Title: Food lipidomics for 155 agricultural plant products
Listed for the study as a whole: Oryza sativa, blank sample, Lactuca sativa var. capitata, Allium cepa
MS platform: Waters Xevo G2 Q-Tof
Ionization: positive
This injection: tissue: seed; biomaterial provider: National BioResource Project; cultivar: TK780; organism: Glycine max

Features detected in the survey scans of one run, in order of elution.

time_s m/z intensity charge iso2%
853 228.197 1.1e3 - -
853 211.096 1.1e3 - -
853 237.145 5.7e2 - -
854 269.133 1.0e3 - -
854 137.094 6.5e2 - -
854 271.156 6.0e2 - -
854 302.193 5.7e2 - -
854 304.173 1.0e3 - -
854 129.103 8.2e2 - -
854 269.175 6.5e2 - -
854 391.287 6.2e2 - -
854 101.060 6.1e2 - -
855 195.102 7.2e2 - -
855 239.128 6.8e2 - -
855 279.157 6.6e2 - -
855 183.102 2.2e3 - -
855 255.159 1.1e3 - -
855 288.182 8.9e2 - -
855 125.060 8.2e2 - -
855 246.167 7.2e2 - -
855 225.115 6.8e2 - -
855 194.119 5.7e2 - -
856 171.102 1.2e3 - -
856 141.092 1.0e3 - -
856 185.117 8.8e2 - -
856 213.151 7.4e2 - -
856 271.150 6.8e2 - -
856 173.114 6.1e2 - -
856 137.098 7.4e2 - -
856 272.152 1.1e3 - -
856 229.141 1.1e3 - -
856 173.118 8.9e2 - -
856 255.124 6.3e2 - -
856 288.173 1.1e3 - -
856 201.113 9.9e2 - -
856 193.124 9.5e2 - -
856 111.081 8.9e2 - -
856 251.125 7.7e2 - -
857 260.146 1.6e3 - -
857 318.196 6.6e2 - -
857 167.108 1.3e3 - -
857 239.125 8.6e2 - -
857 127.076 7.2e2 - -
857 223.135 1.1e3 - -
857 253.143 9.8e2 - -
857 109.103 6.7e2 - -
857 204.125 5.8e2 - -
857 262.163 9.9e2 - -
857 241.146 7.5e2 - -
857 346.218 6.6e2 - -
857 105.953 6.2e2 - -
857 248.153 6.1e2 - -
858 149.024 8.1e2 - -
858 269.177 7.0e2 - -
858 245.137 1.2e3 - -
858 171.149 9.5e2 - -
858 269.173 7.2e2 - -
858 269.138 6.8e2 - -
858 260.151 1.1e3 - -
858 195.125 7.9e2 - -
858 129.103 7.7e2 - -
858 115.075 6.5e2 - -
858 258.173 6.2e2 - -
859 244.152 8.5e2 - -
859 229.109 8.9e2 - -
859 119.091 8.9e2 - -
859 246.170 8.5e2 - -
859 251.186 8.2e2 - -
859 179.110 7.3e2 - -
859 267.157 6.7e2 - -
859 279.164 9.1e2 - -
859 127.075 7.1e2 - -
859 295.188 6.8e2 - -
860 211.133 2.0e3 1 -
860 244.156 7.8e2 - -
860 225.149 7.4e2 - -
860 149.028 6.3e2 - -
860 213.153 8.5e2 - -
860 215.166 5.9e2 - -
860 269.135 7.6e2 - -
860 229.105 6.4e2 - -
860 285.167 6.4e2 - -
860 304.173 5.9e2 - -
861 269.165 1.3e3 - -
861 211.099 6.8e2 - -
861 195.137 1.1e3 - -
861 267.148 1.0e3 - -
861 215.127 7.5e2 - -
861 223.132 6.3e2 - -
861 155.106 9.7e2 - -
861 185.083 9.5e2 - -
861 228.198 1.1e3 - -
861 260.153 8.1e2 - -
861 187.095 6.1e2 - -
862 253.141 1.1e3 - -
862 227.198 6.7e2 - -
862 276.173 6.5e2 - -
862 199.097 8.0e2 - -
862 253.146 1.1e3 - -
862 195.132 6.7e2 - -
862 127.078 6.0e2 - -
862 123.080 1.2e3 - -
862 149.023 7.5e2 - -
863 171.101 9.7e2 - -
863 115.076 8.7e2 - -
863 137.100 7.6e2 - -
863 101.060 6.0e2 - -
863 239.129 1.0e3 - -
863 245.142 7.1e2 - -
863 276.144 5.9e2 - -
863 267.157 8.3e2 - -
863 225.155 5.7e2 - -
863 271.191 7.1e2 - -
864 267.118 5.7e2 - -
864 213.113 1.4e3 - -
864 251.166 7.6e2 - -
864 258.171 6.4e2 - -
864 163.115 1.1e3 - -
864 149.026 7.5e2 - -
864 171.097 7.2e2 - -
864 237.146 6.8e2 - -
865 269.174 6.3e2 - -
865 243.123 7.5e2 - -
865 253.144 7.3e2 - -
865 229.103 7.0e2 - -
865 279.155 1.1e3 - -
865 185.117 9.8e2 - -
865 101.059 6.9e2 - -
865 103.955 6.3e2 - -
866 209.111 1.2e3 - -
866 269.247 5.8e2 - -
866 187.100 6.6e2 - -
866 276.141 1.1e3 - -
866 111.080 7.3e2 - -
866 391.288 6.2e2 - -
866 257.140 6.0e2 - -
867 267.152 9.8e2 - -
867 243.118 8.5e2 - -
867 101.060 7.9e2 - -
867 253.178 6.4e2 - -
867 153.124 5.9e2 - -
867 260.146 1.2e3 - -
868 228.195 1.5e3 - -
868 211.124 1.1e3 - -
868 255.160 1.1e3 - -
868 169.122 6.4e2 - -
868 167.074 6.1e2 - -
868 199.099 5.8e2 - -
868 255.124 8.3e2 - -
868 197.150 6.2e2 - -
869 111.078 7.9e2 - -
869 185.120 7.0e2 - -
